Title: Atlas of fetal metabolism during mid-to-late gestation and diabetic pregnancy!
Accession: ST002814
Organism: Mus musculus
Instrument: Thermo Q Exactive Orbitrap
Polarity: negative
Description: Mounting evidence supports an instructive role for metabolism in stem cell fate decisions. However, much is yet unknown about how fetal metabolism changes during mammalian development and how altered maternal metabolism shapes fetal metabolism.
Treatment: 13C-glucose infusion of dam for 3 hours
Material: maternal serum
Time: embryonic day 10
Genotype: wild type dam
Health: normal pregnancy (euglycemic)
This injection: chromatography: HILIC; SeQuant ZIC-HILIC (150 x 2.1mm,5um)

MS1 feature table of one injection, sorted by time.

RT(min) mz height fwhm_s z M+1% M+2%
13.99 460.797 1.7e4 21 - - -
13.99 360.825 1.7e4 14 - - -
13.99 422.830 1.6e4 14 - - -
13.99 378.794 1.5e4 18 - - -
13.99 348.911 1.0e4 35 - - -
14.05 182.986 6.9e4 14 - - -
14.05 356.812 2.4e4 18 - - -
14.05 540.799 1.3e4 25 - - -
14.05 414.874 1.2e4 102 - - -
14.05 529.943 1.2e4 14 - - -
14.05 191.027 1.1e4 28 - - -
14.11 484.877 1.9e4 95 - - -
14.11 94.969 1.8e4 53 - - -
14.11 238.909 1.1e4 169 - - -
14.17 139.005 1.4e4 172 - - -
14.23 411.088 2.8e4 116 - - -
14.23 478.788 1.5e4 35 - - -
14.23 510.874 1.2e4 130 - - -
14.23 432.897 1.2e4 148 - - -
14.23 436.867 1.1e4 84 - - -
14.23 182.927 1.1e4 49 - - -
14.29 182.946 2.7e4 53 - - -
14.29 274.905 1.1e4 158 - - -
14.35 182.980 2.5e4 46 - - -
14.35 343.062 2.3e4 126 - - -
14.41 185.028 2.7e4 49 - - -
14.41 184.895 2.2e4 49 - - -
14.41 215.046 1.5e4 183 - - -
14.41 297.152 1.4e4 297 - - -
14.41 94.955 1.3e4 60 - - -
14.41 266.009 1.2e4 168 - - -
14.46 236.920 2.4e4 176 - - -
14.46 79.955 1.3e4 314 - - -
14.46 254.077 1.2e4 206 - - -
14.46 276.943 1.1e4 81 - - -
14.52 313.064 3.0e4 35 - - -
14.52 408.889 2.4e4 141 - - -
14.52 335.046 1.5e4 32 - - -
14.52 233.923 1.2e4 106 - - -
14.58 272.088 7.3e4 292 - - -
14.58 174.916 2.1e4 189 - - -
14.58 95.003 1.9e4 240 - - -
14.58 260.891 1.2e4 193 - - -
14.58 221.181 1.2e4 303 - - -
14.64 94.991 3.4e5 85 - - -
14.64 430.872 2.6e4 109 - - -
14.64 310.901 1.5e4 123 - - -
14.70 250.035 8.9e4 200 - - -
14.70 208.933 1.5e4 95 - - -
14.70 198.965 1.3e4 168 - - -
14.76 206.045 1.0e5 197 - - -
14.76 194.939 4.0e4 179 - - -
14.76 173.968 1.2e4 120 - - -
14.81 416.831 2.5e4 116 - - -
14.81 234.925 1.4e4 176 - - -
14.81 169.086 1.1e4 88 - - -
14.88 174.953 4.5e4 123 - - -
14.88 182.998 2.0e4 32 - - -
14.88 388.890 1.7e4 127 - - -
14.88 496.835 1.2e4 158 - - -
14.93 232.923 7.7e4 116 - - -
14.93 170.995 7.3e4 204 - - -
14.93 329.923 3.9e4 119 - - -
14.93 114.950 1.9e4 237 - - -
14.93 330.912 1.8e4 127 - - -
14.93 393.861 1.6e4 116 - - -
14.93 514.800 1.2e4 81 - - -
14.99 406.900 1.6e5 113 1 21 8
14.99 235.952 4.3e4 77 - - -
14.99 168.048 4.3e4 389 - - -
14.99 312.902 1.9e4 141 - - -
14.99 354.902 1.6e4 130 - - -
14.99 430.817 1.2e4 95 - - -
15.05 311.167 2.6e4 304 - - -
15.05 330.920 2.2e4 123 - - -
15.05 156.953 2.1e4 183 - - -
15.05 182.942 1.4e4 92 - - -
15.05 156.947 1.4e4 112 - - -
15.05 456.824 1.2e4 102 - - -
15.11 328.924 2.5e5 120 - - -
15.11 307.994 1.4e4 179 - - -
15.11 256.901 1.3e4 186 - - -
15.11 412.861 1.1e4 92 - - -
15.17 250.946 3.0e5 123 - - -
15.17 154.946 8.7e4 120 - - -
15.17 392.862 6.8e4 102 - - -
15.17 184.985 2.3e4 85 - - -
15.17 330.858 1.6e4 116 - - -
15.17 356.865 1.5e4 109 - - -
15.22 172.969 2.3e5 141 - - -
15.22 182.987 7.5e4 35 - - -
15.22 173.956 7.0e4 123 - - -
15.22 234.931 1.8e4 169 - - -
15.22 372.913 1.4e4 102 - - -
15.22 94.976 1.3e4 310 - - -
15.28 154.958 5.3e4 144 - - -
15.28 252.943 2.3e4 126 - - -
15.28 525.971 1.2e4 95 - - -
15.28 165.996 1.0e4 46 - - -
15.34 251.946 3.0e4 120 - - -
15.34 166.050 2.9e4 389 - - -
15.34 232.936 1.6e4 120 - - -
15.34 155.945 1.1e4 88 - - -
15.34 333.894 1.0e4 81 - - -
15.40 498.825 2.4e4 84 - - -
15.40 370.850 1.9e4 102 - - -
15.40 316.881 1.4e4 113 - - -
15.40 292.915 1.2e4 102 - - -
15.46 314.885 1.6e5 123 - - -
15.46 414.843 5.5e4 116 - - -
15.46 198.948 1.6e4 109 - - -
15.46 256.915 1.5e4 127 - - -
15.46 210.925 1.3e4 109 - - -
15.52 352.894 2.6e4 116 - - -
15.52 240.889 2.0e4 179 - - -
15.52 232.948 1.4e4 95 - - -
15.52 253.079 1.4e4 127 - - -
15.52 118.007 1.2e4 123 - - -
15.52 274.917 1.0e4 92 - - -
15.58 94.991 4.7e5 56 - - -
15.58 254.918 1.9e5 127 - - -
15.58 183.029 9.3e4 70 - - -
15.58 436.825 2.7e4 106 - - -
15.58 270.892 2.3e4 109 - - -
15.58 255.917 2.2e4 113 - - -
15.58 258.902 1.4e4 176 - - -
15.58 327.984 1.2e4 116 - - -
15.58 337.866 1.1e4 70 - - -
15.63 354.877 1.1e5 106 - - -
15.63 158.942 8.7e4 203 - - -
15.63 336.867 6.0e4 116 - - -
15.63 183.031 3.5e4 46 - - -
15.63 272.018 3.5e4 148 - - -
15.63 276.900 3.1e4 60 - - -
15.63 315.884 2.7e4 127 - - -
15.63 154.971 2.4e4 91 - - -
15.63 226.953 1.3e4 193 - - -
15.63 141.018 1.3e4 336 - - -
15.63 536.781 1.2e4 88 - - -
15.63 378.857 1.0e4 53 - - -
15.69 182.898 9.7e4 56 - - -
15.69 290.028 5.0e4 172 - - -
15.69 94.954 2.1e4 28 - - -
15.69 176.940 1.9e4 84 - - -
15.69 392.833 1.6e4 102 - - -
15.69 415.843 1.5e4 109 - - -
15.69 254.930 1.4e4 91 - - -
15.69 220.886 1.4e4 119 - - -
15.69 194.963 1.3e4 71 - - -
15.69 269.248 1.2e4 310 - - -
15.69 209.089 1.1e4 130 - - -
15.76 182.938 7.2e4 17 - - -
15.76 294.910 5.5e4 71 - - -
15.76 182.979 2.7e4 35 - - -
15.76 377.858 1.4e4 95 - - -
15.76 329.875 1.1e4 32 - - -
15.81 194.951 1.3e5 113 - - -
15.81 520.807 3.2e4 78 - - -
15.81 320.889 2.3e4 49 - - -
15.81 420.850 2.1e4 95 - - -
15.81 542.788 1.7e4 39 - - -
15.81 386.845 1.7e4 60 - - -
15.81 156.950 1.6e4 119 - - -
15.81 280.881 1.6e4 84 - - -
15.87 94.991 4.7e5 18 - - -
15.87 182.935 9.4e4 109 - - -
15.87 282.910 1.3e4 56 - - -
15.87 326.850 1.2e4 32 - - -
15.87 526.813 1.2e4 32 - - -
15.87 486.819 1.2e4 53 - - -
15.93 376.859 8.0e4 67 - - -
15.93 355.999 1.4e4 113 - - -
15.93 246.903 1.2e4 46 - - -
15.93 169.086 1.0e4 63 - - -
15.99 224.914 9.4e4 134 - - -
15.99 312.010 7.2e4 113 - - -
15.99 182.996 2.3e4 63 - - -
15.99 290.887 2.3e4 35 - - -
15.99 442.829 2.2e4 49 - - -
15.99 476.815 1.9e4 42 - - -
15.99 94.955 1.3e4 28 - - -
15.99 384.841 1.3e4 14 - - -
15.99 548.793 1.1e4 24 - - -
16.05 244.905 1.6e5 46 - - -
16.05 234.944 4.8e4 53 - - -
16.05 460.840 4.1e4 42 - - -
16.05 323.873 3.3e4 32 - - -
16.05 316.892 3.2e4 35 - - -
16.05 342.871 3.1e4 46 - - -
16.05 365.863 2.1e4 28 - - -
16.05 312.882 1.9e4 39 - - -
16.05 304.900 1.3e4 32 - - -
16.05 521.806 1.1e4 35 - - -
16.10 264.907 7.6e4 46 - - -
16.10 377.981 5.1e4 49 - - -
16.10 482.822 5.1e4 31 - - -
16.10 429.835 5.0e4 14 - - -
16.10 330.879 4.3e4 39 - - -
16.10 300.915 4.3e4 28 - - -
16.10 426.854 3.9e4 32 - - -
16.10 448.835 3.7e4 21 - - -
16.10 343.869 3.0e4 32 - - -
16.10 449.832 2.9e4 14 - - -
16.10 260.922 2.9e4 53 - - -
16.10 417.974 2.4e4 28 - - -
16.10 385.860 2.1e4 24 - - -
16.10 396.850 1.8e4 32 - - -
16.10 348.871 1.7e4 24 - - -
16.10 454.835 1.6e4 63 - - -
16.10 386.861 1.4e4 46 - - -
16.10 394.858 1.4e4 120 - - -
16.10 505.988 1.3e4 35 - - -
16.10 452.816 1.0e4 24 - - -
16.16 182.956 7.4e4 35 - - -
16.16 370.871 6.6e4 21 - - -
16.16 436.843 5.5e4 18 - - -
16.16 318.887 4.8e4 10 - - -
16.16 421.848 4.3e4 14 - - -
16.16 388.863 4.0e4 14 - - -
16.16 474.830 3.8e4 10 - - -
16.16 434.853 3.7e4 18 - - -
16.16 432.856 2.9e4 21 - - -
16.22 120.971 1.7e5 133 - - -
16.22 373.883 8.8e4 14 - - -
16.22 366.884 6.8e4 17 - - -
16.22 384.874 5.5e4 14 - - -
16.22 417.860 5.4e4 14 - - -
16.22 102.054 5.1e4 392 - - -
16.22 320.901 4.4e4 14 - - -
16.22 478.855 4.3e4 14 - - -
16.22 331.892 4.2e4 14 - - -
16.22 353.887 3.0e4 14 - - -
16.22 406.868 2.6e4 14 - - -
16.28 152.034 5.4e4 395 - - -
16.28 399.869 4.3e4 17 - - -
16.28 505.832 4.3e4 14 - - -
16.28 101.979 3.6e4 21 - - -
16.34 665.775 4.6e5 20 - - -
16.34 559.811 3.8e5 27 - - -
16.34 579.807 3.5e5 20 - - -
16.34 685.770 3.0e5 20 1 14 -
16.34 654.785 2.4e5 20 - - -
16.34 771.740 2.3e5 20 - - -
16.34 738.753 2.2e5 20 - - -
16.34 100.994 1.5e5 17 - - -
16.34 134.984 1.3e5 48 - - -
16.34 897.699 1.1e5 17 - - -
16.34 789.400 1.1e5 17 - - -
16.34 182.935 1.0e5 27 - - -
16.34 601.803 9.8e4 20 - - -
16.34 732.089 9.5e4 17 - - -
16.34 707.766 8.9e4 20 - - -
16.34 696.772 8.2e4 17 - - -
16.34 983.666 8.1e4 14 - - -
16.34 767.410 7.5e4 14 - - -
16.34 719.258 6.3e4 14 2 91 -
16.34 580.309 5.1e4 14 - - -
16.34 96.007 3.8e4 389 - - -
16.34 184.892 3.8e4 21 - - -
16.34 767.742 3.4e4 14 - - -
16.34 655.286 2.8e4 14 - - -
16.39 632.789 2.5e5 24 - - -
16.39 791.735 1.5e5 17 - - -
16.39 166.992 1.5e5 423 - - -
16.39 844.719 1.4e5 17 - - -
16.39 802.735 1.3e5 20 - - -
16.39 754.077 1.3e5 20 - - -
16.39 683.436 1.3e5 20 - - -
16.39 526.825 1.2e5 24 - - -
16.39 182.896 1.2e5 27 - - -
16.39 877.703 1.2e5 20 - - -
16.39 613.295 8.7e4 17 - - -
16.39 860.042 8.6e4 13 - - -
16.39 838.052 8.3e4 14 - - -
16.39 160.963 7.6e4 27 - - -
16.39 749.757 6.5e4 20 - - -
16.39 178.974 5.3e4 17 - - -
16.39 772.241 4.0e4 14 - - -
16.45 200.956 2.7e5 26 - - -
16.45 122.947 1.7e5 23 - - -
16.45 220.177 1.6e5 414 - - -
16.45 122.955 1.1e5 17 - - -
16.45 560.313 7.4e4 17 - - -
16.45 852.711 4.5e4 17 - - -
16.50 100.996 5.0e5 23 - - -
16.50 188.867 4.7e5 20 - - -
16.50 122.961 4.6e5 17 - - -
16.50 101.011 4.5e5 29 - - -
16.50 100.957 4.4e5 33 - - -
16.50 228.969 4.2e5 20 - - -
16.50 228.840 3.5e5 17 - - -
16.50 166.980 2.2e5 23 - - -
16.50 167.013 2.0e5 20 - - -
16.50 266.928 2.0e5 23 - - -
16.50 453.848 1.8e5 24 - - -
16.50 140.932 1.5e5 13 - - -
16.50 206.870 1.4e5 13 - - -
16.50 372.890 1.3e5 17 - - -
16.50 100.970 1.3e5 20 - - -
16.50 162.902 1.3e5 10 - - -
16.50 122.973 1.3e5 20 - - -
16.50 206.982 1.2e5 17 - - -
16.50 334.733 1.2e5 13 - - -
16.50 122.984 1.1e5 20 - - -
16.50 666.276 1.0e5 20 - - -
16.50 228.883 9.1e4 17 - - -
16.50 100.990 7.1e4 13 - - -
16.56 314.898 5.6e5 17 - - -
16.56 930.686 4.7e5 24 - - -
16.56 348.386 4.5e5 13 2 49 -
16.56 122.971 4.4e5 17 - - -
16.56 368.382 3.6e5 17 2 54 -
16.56 100.987 3.2e5 29 - - -
16.56 147.961 3.1e5 23 - - -
16.56 182.987 3.1e5 26 - - -
16.56 401.368 3.0e5 17 - - -
16.56 100.987 2.7e5 26 - - -
16.56 295.404 2.5e5 13 - - -
16.56 270.941 2.2e5 17 - - -
16.56 590.811 2.2e5 17 - - -
16.56 567.798 2.0e5 17 - - -
16.56 164.976 2.0e5 20 - - -
16.56 204.969 2.0e5 20 - - -
16.56 256.926 1.9e5 17 - - -
16.56 190.953 1.9e5 17 - - -
16.56 100.977 1.6e5 23 - - -
16.56 462.866 1.5e5 13 - - -
16.56 383.887 1.4e5 17 - - -
16.56 250.939 1.4e5 20 - - -
16.56 726.745 1.3e5 13 - - -
16.56 183.023 1.2e5 17 - - -
16.56 746.742 1.1e5 17 - - -
16.56 205.005 9.4e4 13 - - -
16.56 180.925 7.8e4 13 - - -
16.61 253.926 5.5e5 16 - - -
16.61 187.954 5.5e5 20 - - -
16.61 302.889 4.8e5 16 - - -
16.61 188.964 4.3e5 16 - - -
16.61 946.659 3.6e5 10 - - -
16.61 293.918 3.4e5 17 - - -
16.61 359.890 3.3e5 17 - - -
16.61 188.871 2.8e5 16 - - -
16.61 620.780 2.8e5 13 - - -
16.61 228.956 2.6e5 16 - - -
16.61 166.932 2.4e5 17 - - -
16.61 587.794 2.1e5 10 - - -
16.61 150.961 1.8e5 16 - - -
16.61 140.958 1.8e5 23 - - -
16.61 188.926 1.7e5 17 - - -
16.61 162.935 1.7e5 17 - - -
16.61 166.948 1.6e5 20 - - -
16.61 270.978 1.6e5 17 - - -
16.61 399.882 1.5e5 17 - - -
16.61 91.243 1.2e5 13 - - -
16.61 202.951 1.0e5 13 - - -
16.67 188.967 5.5e5 20 - - -
16.67 183.982 4.2e5 22 - - -
16.67 123.003 3.3e5 23 - - -
16.67 124.000 2.8e5 26 - - -
16.67 100.980 2.6e5 26 - - -
16.67 101.012 2.6e5 16 - - -
16.67 606.785 2.6e5 13 - - -
16.67 309.892 2.3e5 13 - - -
16.67 81.989 2.3e5 22 - - -
16.72 204.902 5.1e5 12 - - -
16.72 375.843 5.1e5 16 - - -
16.72 204.990 4.3e5 18 - - -
16.72 269.900 3.4e5 12 - - -
16.72 138.959 3.3e5 34 - - -
16.72 203.928 2.0e5 16 - - -
16.77 510.787 5.3e5 12 - - -
16.77 309.871 4.8e5 16 - - -
16.77 138.945 3.1e5 12 - - -
16.77 390.848 3.0e5 12 - - -
16.77 182.903 2.6e5 24 - - -
16.77 244.862 2.5e5 16 - - -
16.77 182.955 2.1e5 25 - - -
16.82 199.956 5.2e5 21 - - -
16.82 522.726 4.5e5 15 - - -
16.82 158.949 4.4e5 24 - - -
16.82 220.800 4.3e5 21 - - -
16.82 204.942 4.3e5 19 - - -
16.82 224.882 3.8e5 24 - - -
16.82 220.877 3.4e5 15 - - -
16.82 588.761 3.3e5 12 - - -
16.82 391.817 3.1e5 12 - - -
16.82 528.759 2.9e5 12 - - -
16.82 362.832 2.6e5 15 - - -
16.82 160.939 2.3e5 31 - - -
16.82 163.935 2.2e5 18 - - -
16.82 346.820 2.1e5 12 - - -
16.87 544.733 5.3e5 18 - - -
16.87 506.777 5.1e5 15 - - -
16.87 666.672 4.8e5 12 - - -
16.87 325.845 4.4e5 15 - - -
16.87 138.957 4.4e5 30 - - -
16.87 824.567 3.8e5 12 - - -
16.87 862.523 3.6e5 15 - - -
16.87 407.790 3.4e5 15 - - -
16.87 138.983 3.2e5 25 - - -
